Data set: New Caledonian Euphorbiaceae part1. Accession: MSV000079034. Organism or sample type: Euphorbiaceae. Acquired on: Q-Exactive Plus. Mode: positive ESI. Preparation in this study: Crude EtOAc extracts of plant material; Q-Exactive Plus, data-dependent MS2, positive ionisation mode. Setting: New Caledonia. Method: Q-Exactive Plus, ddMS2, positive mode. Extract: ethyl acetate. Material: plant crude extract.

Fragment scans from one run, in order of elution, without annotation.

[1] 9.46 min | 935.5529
[69.0706] 122
[239.1547] 130
[253.1337] 126
[267.1500] 156
[369.1078] 114
[463.2139] 145
[477.2261] 144
[491.2025] 498
[492.2159] 324
[493.2245] 329
[501.2304] 286
[503.2413] 257
[505.2235] 139
[507.1998] 127
[517.2245] 209
[518.2252] 149
[519.2427] 614
[521.2158] 179
[523.2277] 143
[533.2238] 118
[535.2424] 207
[536.2485] 256
[537.2183] 344
[547.2308] 130
[551.2310] 357
[552.2352] 195
[563.2311] 390
[564.2373] 334
[565.2458] 999
[566.2497] 202
[595.2581] 205
[597.2352] 129
[609.2328] 196
[623.2520] 443
[624.2578] 179
[639.2410] 128

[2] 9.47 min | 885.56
[475.2105] 122
[477.2222] 56
[487.2097] 48
[491.2052] 97
[501.2293] 213
[502.2381] 91
[503.2450] 779
[519.2401] 65
[521.2627] 88
[531.2403] 55
[534.2269] 111
[535.2799] 57
[547.2349] 999
[548.2413] 160
[549.2505] 163
[579.2612] 291
[606.2484] 48
[607.2560] 339

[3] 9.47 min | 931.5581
[69.0706] 63
[446.2499] 49
[475.2059] 129
[491.2016] 73
[501.2312] 254
[502.2040] 67
[502.2289] 60
[503.2483] 357
[504.2532] 68
[513.2281] 73
[515.2048] 54
[519.2409] 230
[520.2480] 79
[521.2495] 47
[529.2234] 139
[531.2405] 258
[537.2512] 245
[538.2574] 128
[547.2348] 999
[548.2388] 238
[557.2188] 157
[558.2226] 50
[559.2318] 50
[565.2462] 181
[566.2518] 78
[575.2298] 444
[576.2313] 84
[579.2618] 103
[593.2396] 75
[603.2244] 138
[606.2493] 66
[607.2565] 412
[608.2593] 75
[625.2632] 92
[635.2508] 303
[636.2561] 54

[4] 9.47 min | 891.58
[461.2242] 75
[476.2105] 95
[477.2138] 116
[478.2207] 98
[485.2341] 88
[486.2382] 224
[487.2447] 236
[488.2509] 170
[503.2422] 100
[504.2476] 276
[505.2515] 326
[506.2556] 219
[515.2403] 125
[516.2469] 273
[517.2512] 383
[518.2545] 207
[522.2631] 84
[523.2676] 116
[531.2405] 164
[532.2429] 632
[533.2461] 999
[534.2491] 658
[535.2532] 102
[543.2306] 105
[550.2515] 194
[551.2572] 287
[552.2603] 200
[560.2378] 313
[561.2408] 547
[562.2436] 399
[592.2632] 158
[593.2662] 304
[594.2695] 250
[610.2724] 73
[611.2761] 134
[612.2786] 108

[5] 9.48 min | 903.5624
[69.0705] 46
[451.2143] 74
[465.2287] 98
[466.2377] 87
[477.2744] 77
[491.2010] 110
[492.2055] 105
[493.2645] 159
[494.2657] 54
[501.2317] 78
[503.2456] 685
[504.2499] 189
[505.2229] 43
[518.2274] 47
[519.2421] 108
[520.2458] 87
[521.2568] 350
[522.2645] 75
[523.2341] 63
[530.2249] 46
[531.2345] 45
[536.2368] 41
[537.2513] 822
[538.2579] 999
[539.2620] 147
[547.2346] 241
[548.2397] 89
[564.2352] 41
[565.2455] 734
[566.2478] 235
[579.2577] 61
[581.2770] 79
[606.2493] 73
[607.2565] 155
[625.2647] 94

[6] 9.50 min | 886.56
[459.2173] 64
[475.2105] 99
[477.2251] 42
[485.2344] 225
[486.2042] 51
[502.2371] 44
[503.2451] 385
[513.2300] 49
[515.2452] 321
[521.2603] 124
[531.2402] 999
[541.2242] 83
[547.2343] 134
[548.2412] 99
[549.2505] 247
[550.2578] 40
[559.2348] 528
[579.2615] 42
[591.2610] 332
[607.2563] 43
[609.2716] 129

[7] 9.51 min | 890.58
[460.2219] 79
[461.2251] 90
[476.2096] 105
[477.2158] 120
[478.2208] 70
[485.2330] 148
[486.2394] 274
[487.2486] 198
[503.2439] 134
[504.2486] 385
[505.2520] 333
[515.2426] 193
[516.2480] 390
[517.2519] 331
[522.2638] 131
[523.2679] 106
[531.2401] 364
[532.2432] 968
[533.2465] 999
[534.2498] 213
[542.2280] 84
[543.2295] 81
[549.2476] 139
[550.2531] 306
[551.2578] 266
[552.2619] 86
[559.2342] 165
[560.2380] 498
[561.2408] 528
[562.2437] 100
[591.2612] 73
[592.2640] 271
[593.2668] 332
[594.2694] 71
[610.2740] 145
[611.2787] 159

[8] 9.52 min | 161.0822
[54.0345] 49
[67.0297] 41
[68.0501] 164
[79.0296] 242
[80.0374] 113
[81.0452] 44
[93.0452] 280
[95.0608] 38
[96.0449] 44
[105.0705] 72
[107.0603] 47
[119.0608] 71
[119.0856] 94
[120.0558] 679
[121.0638] 547
[133.0637] 46
[133.1015] 45
[134.0713] 217
[135.0658] 33
[138.0663] 57
[161.0824] 999

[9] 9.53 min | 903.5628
[69.0704] 57
[451.2096] 66
[465.2295] 118
[466.2364] 105
[477.2725] 77
[491.2036] 87
[492.2060] 104
[493.2660] 142
[494.2668] 92
[501.2270] 68
[502.2356] 61
[503.2445] 796
[504.2494] 188
[519.2374] 117
[520.2449] 72
[521.2554] 367
[522.2606] 101
[523.2320] 69
[537.2501] 808
[538.2570] 999
[539.2609] 197
[547.2339] 297
[548.2404] 94
[564.2392] 52
[565.2444] 821
[566.2476] 240
[579.2602] 79
[581.2771] 106
[606.2474] 68
[607.2544] 180
[608.2512] 46
[625.2667] 120

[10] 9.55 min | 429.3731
[57.0705] 192
[69.0703] 41
[71.0860] 148
[81.0703] 57
[85.1015] 94
[95.0858] 66
[109.1014] 42
[149.0958] 117
[163.1114] 170
[164.0832] 47
[165.0908] 999
[166.0940] 53
[175.1112] 58
[177.0907] 137
[191.1063] 140
[205.1220] 128
[219.1375] 51

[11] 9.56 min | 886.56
[459.2169] 68
[475.2099] 105
[477.2252] 52
[485.2338] 229
[486.2035] 57
[502.2361] 43
[503.2442] 376
[513.2282] 50
[515.2443] 327
[521.2600] 110
[531.2392] 999
[541.2232] 82
[547.2335] 113
[548.2408] 98
[549.2496] 253
[559.2338] 521
[591.2601] 330
[609.2703] 126

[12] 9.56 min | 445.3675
[55.0549] 313
[57.0706] 957
[69.0705] 999
[71.0861] 702
[81.0704] 441
[83.0860] 692
[85.1017] 434
[93.0703] 209
[95.0859] 469
[97.1016] 623
[107.0857] 353
[109.1017] 300
[111.1170] 258
[121.1013] 190
[123.1169] 165
[135.0803] 156
[135.1169] 143
[137.0597] 829
[139.0754] 967
[149.0963] 118
[149.1323] 195
[151.0752] 459
[163.1481] 155
[165.0547] 190
[165.0910] 269
[175.1120] 144
[177.0907] 195
[179.0700] 216
[179.1068] 120
[189.1277] 115
[193.1224] 182
[203.1058] 137
[207.1377] 190
[399.3612] 145
[417.3723] 349
[445.3661] 235

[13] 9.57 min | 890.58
[69.0705] 70
[460.2205] 87
[461.2257] 85
[476.2111] 115
[477.2151] 96
[485.2318] 119
[486.2378] 275
[487.2457] 223
[503.2436] 177
[504.2478] 349
[505.2518] 289
[515.2415] 155
[516.2476] 375
[517.2511] 290
[522.2624] 145
[523.2665] 92
[531.2394] 370
[532.2427] 999
[533.2456] 934
[534.2493] 203
[542.2283] 80
[543.2308] 74
[549.2475] 129
[550.2516] 286
[551.2566] 235
[552.2615] 77
[559.2330] 126
[560.2376] 511
[561.2402] 461
[562.2433] 104
[591.2619] 75
[592.2634] 267
[593.2657] 316
[594.2664] 78
[610.2715] 106
[611.2764] 138

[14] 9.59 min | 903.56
[69.0705] 55
[451.2102] 64
[465.2283] 142
[466.2381] 101
[477.2688] 63
[491.2100] 52
[492.2079] 85
[493.2636] 147
[494.2699] 60
[501.2271] 56
[503.2454] 754
[504.2496] 181
[519.2403] 95
[520.2430] 51
[521.2565] 403
[522.2625] 76
[523.2325] 63
[536.2371] 44
[537.2511] 941
[538.2578] 999
[539.2623] 151
[547.2343] 290
[548.2406] 70
[549.2472] 47
[565.2459] 725
[566.2502] 216
[579.2610] 93
[581.2753] 112
[606.2445] 67
[607.2552] 202
[625.2662] 149

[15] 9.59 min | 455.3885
[55.0550] 159
[57.0707] 142
[67.0549] 101
[69.0705] 434
[81.0705] 453
[83.0861] 350
[93.0704] 197
[95.0861] 999
[97.1017] 681
[105.0702] 127
[107.0860] 481
[109.1016] 973
[111.1171] 130
[115.0757] 105
[119.0858] 206
[121.1015] 618
[123.1170] 456
[125.0963] 291
[129.0912] 121
[133.1014] 238
[135.1170] 421
[137.1326] 237
[147.1168] 286
[149.1326] 331
[157.1220] 175
[161.1325] 237
[163.1116] 80
[163.1483] 178
[175.1484] 179
[177.1633] 138
[189.1637] 164
[191.1794] 114
[203.1795] 179
[205.1956] 164
[217.1952] 113
[245.2275] 181

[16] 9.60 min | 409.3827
[55.0548] 71
[57.0705] 97
[63.9360] 186
[67.0548] 105
[69.0705] 189
[81.0703] 694
[83.0860] 159
[93.0702] 92
[95.0858] 999
[96.0891] 56
[97.1014] 68
[105.0700] 51
[107.0856] 185
[109.1013] 402
[119.0855] 124
[121.1012] 223
[123.1169] 273
[133.1008] 109
[135.1167] 214
[137.1323] 819
[138.1359] 65
[141.0545] 68
[147.1166] 117
[149.1324] 225
[159.1166] 51
[161.1322] 89
[163.1481] 89
[173.1320] 53
[175.1484] 89
[177.1639] 64
[189.1635] 72
[191.1793] 67
[203.1791] 59
[215.1797] 64
[217.1950] 67
[229.1945] 66

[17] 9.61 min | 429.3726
[57.0705] 196
[69.0705] 45
[71.0860] 125
[81.0703] 51
[85.1016] 96
[95.0858] 62
[109.1016] 41
[149.0959] 110
[163.1115] 156
[164.0829] 55
[165.0907] 999
[166.0940] 49
[175.1114] 64
[177.0906] 137
[191.1063] 140
[205.1220] 138
[219.1385] 46

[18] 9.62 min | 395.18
[81.0704] 41
[95.0857] 42
[98.0967] 999
[182.1537] 178
[311.1171] 462
[312.1200] 40

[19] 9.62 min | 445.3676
[55.0550] 250
[57.0706] 850
[67.0549] 86
[69.0705] 976
[71.0861] 686
[81.0704] 516
[83.0860] 826
[85.1013] 322
[93.0700] 288
[95.0860] 629
[97.1015] 527
[107.0859] 377
[109.1014] 319
[111.1170] 223
[121.1015] 240
[123.0806] 153
[123.1171] 202
[135.0806] 81
[135.1168] 215
[137.0597] 667
[139.0754] 999
[149.0959] 95
[149.1324] 236
[151.0756] 414
[163.1483] 65
[165.0549] 198
[165.0909] 324
[177.0911] 249
[179.0702] 150
[179.1064] 85
[193.1220] 68
[203.1067] 67
[207.1372] 75
[399.3605] 67
[417.3723] 215
[445.3695] 73

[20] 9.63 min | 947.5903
[504.2486] 57
[507.2378] 78
[535.2331] 177
[536.2399] 95
[537.2495] 96
[538.2548] 136
[539.2595] 50
[547.2328] 68
[548.2393] 103
[549.2488] 74
[567.2624] 121
[568.2682] 49
[595.2552] 175
[596.2596] 46
[607.2520] 69
[608.2640] 74
[609.2708] 999
[610.2744] 163
[668.2845] 284
[669.2922] 879
[670.2955] 170

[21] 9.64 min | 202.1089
[79.0297] 46
[93.0452] 58
[120.0558] 178
[121.0638] 44
[134.0712] 46
[161.0822] 999
[162.0868] 51
[179.0925] 60
[202.1090] 126

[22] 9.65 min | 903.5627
[69.0704] 44
[83.0859] 53
[451.2122] 58
[465.2288] 140
[466.2379] 104
[477.2671] 91
[491.2080] 73
[492.2020] 92
[493.2628] 144
[494.2684] 81
[501.2272] 50
[503.2445] 713
[504.2497] 180
[519.2399] 138
[520.2466] 85
[521.2556] 404
[522.2592] 81
[523.2340] 59
[535.2308] 49
[536.2393] 84
[537.2502] 870
[538.2571] 999
[539.2630] 149
[547.2350] 313
[548.2368] 76
[565.2448] 853
[566.2495] 251
[579.2595] 93
[581.2694] 72
[593.2658] 53
[606.2429] 58
[607.2544] 205
[625.2646] 178
[626.2687] 45

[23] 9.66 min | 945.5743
[69.0705] 59
[446.2458] 51
[465.2299] 49
[491.2083] 47
[493.2599] 89
[501.2289] 78
[502.2432] 60
[503.2445] 525
[504.2484] 127
[505.2247] 50
[519.2387] 44
[520.2446] 55
[521.2568] 153
[523.2307] 42
[534.2285] 94
[537.2499] 999
[538.2564] 638
[539.2606] 76
[547.2340] 722
[548.2385] 179
[565.2442] 295
[566.2494] 72
[579.2588] 138
[581.2806] 56
[606.2474] 168
[607.2546] 364
[608.2627] 55
[625.2629] 55

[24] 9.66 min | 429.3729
[57.0706] 162
[71.0862] 131
[81.0705] 45
[85.1017] 74
[95.0859] 52
[149.0961] 99
[163.1118] 150
[164.0833] 99
[165.0911] 999
[166.0947] 47
[175.1120] 51
[177.0911] 121
[191.1067] 129
[205.1225] 127
[219.1383] 50

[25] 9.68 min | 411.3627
[55.0549] 108
[57.0706] 250
[67.0550] 74
[69.0705] 312
[71.0861] 256
[81.0704] 554
[83.0496] 69
[83.0860] 377
[85.1016] 155
[93.0703] 119
[95.0859] 397
[97.0651] 286
[97.1016] 184
[107.0858] 185
[109.0652] 142
[109.1014] 234
[111.1170] 99
[119.0857] 63
[121.1014] 173
[123.1169] 109
[135.1169] 286
[137.1324] 58
[145.1012] 69
[147.0805] 60
[149.0961] 130
[149.1324] 173
[157.1014] 74
[159.1166] 66
[161.0961] 271
[163.1116] 131
[163.1482] 207
[175.1118] 294
[177.1639] 139
[189.1276] 75
[275.2733] 178
[411.3622] 999

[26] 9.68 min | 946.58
[69.0704] 46
[83.0858] 46
[446.2489] 58
[465.2269] 55
[491.2076] 56
[493.2605] 81
[494.2672] 76
[501.2282] 62
[502.2356] 98
[503.2446] 519
[504.2475] 277
[505.2343] 52
[519.2350] 42
[520.2473] 66
[521.2567] 180
[522.2615] 69
[523.2332] 45
[534.2260] 63
[535.2239] 58
[537.2501] 999
[538.2557] 984
[539.2614] 283
[547.2340] 677
[548.2390] 467
[549.2460] 70
[565.2462] 256
[566.2480] 158
[579.2619] 146
[580.2632] 89
[581.2778] 77
[606.2489] 162
[607.2544] 358
[608.2568] 198
[609.2688] 147
[625.2592] 42
[669.2923] 90

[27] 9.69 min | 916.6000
[81.0704] 45
[95.0858] 41
[501.2692] 40
[505.2603] 65
[531.2391] 57
[532.2433] 70
[544.2448] 41
[545.2572] 128
[546.2618] 181
[547.2668] 75
[549.2501] 51
[550.2582] 65
[551.2631] 84
[573.2498] 127
[574.2523] 80
[577.2811] 999
[578.2842] 601
[579.2899] 91
[605.2755] 404
[606.2797] 195
[636.2947] 94
[637.3015] 537
[638.3051] 321

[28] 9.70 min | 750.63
[59.0608] 6
[81.0705] 8
[95.0861] 10
[135.1168] 7
[246.8894] 6
[330.9898] 7
[465.3534] 8
[466.3582] 7
[489.0315] 7
[493.3292] 8
[495.3454] 9
[750.6304] 999

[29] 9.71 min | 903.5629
[465.2320] 131
[466.2332] 90
[477.2682] 64
[491.2070] 90
[492.2126] 90
[493.2675] 133
[494.2642] 68
[501.2267] 92
[503.2455] 702
[504.2502] 148
[519.2402] 185
[520.2480] 109
[521.2563] 437
[522.2615] 108
[523.2319] 77
[531.2344] 79
[533.2510] 81
[536.2371] 97
[537.2509] 999
[538.2573] 951
[539.2616] 154
[547.2354] 436
[548.2384] 225
[549.2355] 79
[563.2305] 77
[564.2329] 80
[565.2454] 984
[566.2491] 296
[575.2245] 65
[579.2612] 106
[581.2674] 77
[606.2429] 93
[607.2541] 245
[608.2581] 114
[624.2567] 109
[625.2654] 280

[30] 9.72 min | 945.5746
[446.2456] 54
[465.2269] 54
[491.2052] 55
[493.2599] 87
[494.2660] 48
[501.2281] 67
[502.2362] 60
[503.2435] 533
[504.2483] 116
[520.2466] 72
[521.2548] 145
[534.2256] 64
[537.2495] 999
[538.2560] 683
[539.2593] 78
[547.2336] 609
[548.2382] 165
[565.2440] 272
[566.2465] 77
[579.2595] 152
[581.2757] 83
[606.2466] 143
[607.2545] 337
[608.2587] 57
[625.2629] 48

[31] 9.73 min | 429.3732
[57.0707] 192
[69.0705] 52
[71.0862] 134
[81.0704] 61
[85.1018] 73
[95.0860] 65
[109.1015] 40
[149.0962] 91
[163.1119] 141
[164.0834] 104
[165.0912] 999
[175.1117] 58
[177.0910] 106
[191.1066] 129
[205.1225] 144
[219.1381] 47
[311.2940] 42

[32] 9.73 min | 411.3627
[55.0549] 254
[57.0706] 156
[69.0705] 316
[71.0861] 94
[81.0704] 149
[83.0860] 999
[97.0651] 467
[97.1015] 108
[109.0650] 370
[411.3621] 153

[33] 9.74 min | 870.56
[459.2172] 168
[460.2238] 77
[492.2520] 45
[519.2383] 94
[531.2390] 68
[532.2451] 51
[533.2543] 999
[592.2673] 353
[593.2753] 965

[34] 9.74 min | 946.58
[83.0857] 40
[446.2466] 76
[465.2266] 59
[466.2326] 59
[491.2086] 41
[493.2613] 117
[494.2620] 63
[501.2276] 69
[502.2337] 88
[503.2435] 511
[504.2477] 270
[505.2455] 41
[520.2446] 71
[521.2533] 155
[522.2540] 53
[523.2330] 49
[534.2227] 73
[535.2267] 42
[537.2493] 940
[538.2548] 999
[539.2601] 302
[547.2332] 543
[548.2377] 374
[549.2437] 59
[565.2435] 223
[566.2498] 151
[579.2595] 146
[580.2628] 83
[581.2740] 91
[582.2729] 42
[606.2440] 102
[607.2536] 353
[608.2581] 164
[609.2645] 44
[669.2842] 40

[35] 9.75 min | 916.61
[487.2078] 104
[491.2451] 47
[529.2170] 48
[531.2388] 112
[532.2441] 121
[545.2565] 124
[546.2623] 204
[547.2676] 80
[549.2492] 153
[550.2550] 117
[551.2646] 90
[573.2484] 149
[574.2543] 72
[577.2821] 999
[578.2860] 602
[579.2903] 101
[589.2455] 72
[591.2615] 68
[592.2625] 43
[605.2751] 475
[606.2783] 256
[608.2600] 46
[609.2718] 93
[610.2689] 42
[636.2950] 100
[637.3019] 563
[638.3055] 343
[639.3071] 41

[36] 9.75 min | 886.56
[69.0712] 54
[420.2318] 56
[452.2212] 40
[459.2162] 66
[475.2105] 237
[476.2208] 52
[477.2241] 101
[485.2339] 196
[486.1999] 52
[492.2553] 55
[499.2106] 52
[501.2279] 66
[502.2368] 85
[503.2445] 753
[504.2553] 70
[513.2275] 51
[515.2442] 338
[517.2227] 61
[519.2418] 41
[521.2598] 287
[531.2393] 999
[535.2302] 100
[536.2408] 87
[541.2236] 81
[547.2338] 343
[548.2401] 290
[549.2495] 711
[550.2565] 139
[559.2337] 576
[563.2664] 80
[577.2452] 91
[579.2617] 77
[591.2598] 533
[607.2543] 137
[608.2612] 156
[609.2704] 544

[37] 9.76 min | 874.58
[459.2177] 53
[460.2217] 132
[461.2265] 137
[462.2330] 84
[493.2531] 42
[520.2419] 68
[521.2454] 54
[533.2545] 303
[534.2580] 877
[535.2612] 845
[536.2648] 192
[592.2687] 50
[593.2736] 393
[594.2782] 999
[595.2819] 968
[596.2851] 225

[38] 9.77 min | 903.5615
[69.0705] 156
[459.2198] 440
[460.2259] 304
[491.1977] 271
[492.2112] 172
[501.2316] 239
[502.2360] 160
[503.2485] 662
[504.2565] 201
[505.2223] 189
[519.2420] 851
[520.2460] 350
[521.2615] 335
[531.2416] 584
[532.2462] 252
[533.2591] 573
[537.2531] 894
[538.2584] 709
[547.2349] 660
[548.2374] 400
[549.2471] 161
[564.2336] 201
[565.2457] 999
[566.2502] 366
[575.2309] 199
[579.2654] 191
[581.2428] 218
[582.2470] 194
[591.2623] 290
[592.2711] 541
[593.2477] 277
[597.2722] 271
[607.2556] 360
[608.2612] 159
[624.2563] 156
[625.2676] 305

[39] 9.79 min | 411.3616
[55.0551] 229
[57.0707] 156
[69.0706] 327
[71.0863] 66
[81.0705] 215
[83.0496] 40
[83.0862] 999
[95.0861] 86
[97.0654] 430
[97.1018] 115
[107.0859] 43
[109.0653] 308
[109.1016] 53
[411.3631] 323

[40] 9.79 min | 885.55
[69.0706] 53
[475.2090] 157
[477.2238] 50
[491.2030] 55
[501.2318] 155
[502.2327] 54
[503.2477] 437
[519.2443] 109
[520.2510] 46
[521.2632] 81
[529.2259] 53
[531.2424] 73
[533.2121] 42
[534.2249] 86
[535.2291] 113
[546.2284] 84
[547.2352] 999
[548.2409] 205
[549.2513] 286
[575.2305] 77
[579.2635] 178
[593.2388] 44
[606.2497] 69
[607.2564] 366
[608.2640] 252
